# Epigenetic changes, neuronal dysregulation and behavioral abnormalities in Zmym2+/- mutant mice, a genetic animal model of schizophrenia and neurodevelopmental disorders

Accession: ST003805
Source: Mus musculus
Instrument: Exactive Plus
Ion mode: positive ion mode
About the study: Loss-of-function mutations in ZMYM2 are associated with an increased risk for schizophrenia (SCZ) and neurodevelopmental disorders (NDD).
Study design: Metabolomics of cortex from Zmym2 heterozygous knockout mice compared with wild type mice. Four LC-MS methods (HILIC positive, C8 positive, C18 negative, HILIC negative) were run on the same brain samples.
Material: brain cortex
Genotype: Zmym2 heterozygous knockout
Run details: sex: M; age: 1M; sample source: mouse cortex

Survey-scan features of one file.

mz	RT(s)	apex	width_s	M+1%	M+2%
808.622	599	1.8e6	3	50	19
892.651	599	1.2e6	3	50	18
830.664	600	8.9e5	5	57	-
795.633	600	8.4e5	3	46	18
758.607	601	7.3e6	5	49	-
780.588	601	1.1e6	5	51	-
834.680	601	2.3e7	4	54	16
794.687	601	1.6e6	4	50	16
853.693	602	1.3e6	5	34	-
812.698	602	1.4e7	3	52	15
830.708	602	2.0e6	4	52	17
760.617	602	1.2e6	5	-	-
802.667	602	8.6e5	5	52	15
850.653	602	9.0e5	3	67	22
818.664	604	1.9e6	4	54	15
647.459	604	8.3e6	4	45	10
864.690	606	2.1e6	3	55	17
784.622	606	2.0e6	5	51	16
842.708	606	9.0e5	3	47	13
607.566	606	8.3e5	4	44	10
647.559	606	2.1e6	5	-	-
648.563	607	8.9e5	6	23	5
642.604	608	1.1e6	6	-	-
836.695	609	3.7e6	3	50	14
814.714	609	1.3e6	3	-	-
815.700	610	4.4e6	4	54	15
629.549	610	8.1e5	4	41	-
844.680	611	1.1e7	4	54	15
758.222	611	6.2e6	3	75	57
866.662	611	1.1e6	4	59	20
846.623	611	9.5e5	4	55	15
848.695	613	9.9e5	3	56	15
870.696	614	3.6e6	4	56	17
672.627	616	1.4e6	3	52	11
650.645	616	1.1e6	3	48	11
878.706	617	1.1e6	6	55	17
760.623	619	1.1e6	3	49	19
684.615	619	8.6e5	6	46	12
894.696	621	8.8e5	4	57	24
786.638	622	1.2e6	6	52	20
858.696	623	1.6e6	4	57	17
846.696	627	9.6e5	4	55	19
894.693	634	9.0e5	4	54	18
872.711	634	1.0e7	3	55	16
814.672	635	7.0e6	3	62	18
819.627	635	6.7e6	4	62	19
828.687	635	2.0e6	4	64	17
835.601	635	1.9e6	4	62	22
550.557	641	1.2e6	5	40	-
832.241	645	3.8e6	4	81	67
760.586	653	1.0e6	1	-	-
729.637	663	8.8e5	3	48	12
812.656	667	9.1e6	3	59	18
817.611	667	4.7e6	3	62	19
833.585	667	1.0e6	4	59	24
826.671	667	3.6e6	3	62	19
795.629	667	1.7e6	3	63	22
882.734	673	2.4e6	3	66	20
887.690	673	2.3e6	3	64	23
903.663	673	8.3e5	3	70	25
906.260	676	3.0e6	3	84	74
419.316	679	2.9e6	297	-	-
768.708	683	7.9e5	5	55	-
441.298	686	9.7e5	243	-	-
450.358	686	9.1e5	263	-	-
968.771	690	1.0e6	3	71	24
794.724	691	1.1e6	5	-	-
782.724	692	8.1e5	5	55	16
820.739	698	1.0e6	5	54	-
420.319	699	8.2e5	297	-	-
808.739	700	1.0e6	5	53	-
796.739	702	1.6e6	5	57	15
801.695	702	8.8e5	4	55	17
885.673	704	1.5e6	3	66	20
880.718	704	3.3e6	3	67	23
894.734	704	1.2e6	3	70	-
980.278	704	2.3e6	3	93	86
896.771	705	2.2e6	3	66	23
901.725	705	1.4e6	3	63	21
822.755	709	1.7e6	6	64	-
827.710	709	9.1e5	6	59	17
369.352	709	8.0e5	7	29	-
922.786	710	2.0e6	4	65	21
927.742	710	1.1e6	4	69	23
810.755	711	1.2e6	5	54	18
848.771	715	9.5e5	9	62	-
836.771	718	8.3e5	6	60	-
838.786	721	8.8e5	4	56	19
824.771	722	3.4e6	4	56	17
829.726	722	1.8e6	4	55	18
924.802	724	1.6e6	3	63	21
929.757	724	1.0e6	4	64	24
855.741	727	1.8e6	4	59	17
850.786	727	3.2e6	5	57	19
900.802	730	8.4e5	4	63	-
876.802	733	2.0e6	4	60	20
881.757	733	1.3e6	5	57	18
1054.298	735	1.6e6	4	101	101
902.817	739	1.1e6	5	60	22
852.802	742	2.4e6	4	59	18
857.757	742	1.3e6	4	61	20
878.818	748	1.5e6	5	60	22
883.773	748	1.0e6	5	63	23
880.833	764	8.1e5	4	65	21
316.321	806	2.3e6	276	-	-
288.290	808	6.0e6	292	-	-
237.075	808	1.2e6	247	-	-
236.072	812	1.1e7	248	-	-
289.293	812	1.1e6	276	-	-
228.933	864	1.2e6	6	5	2
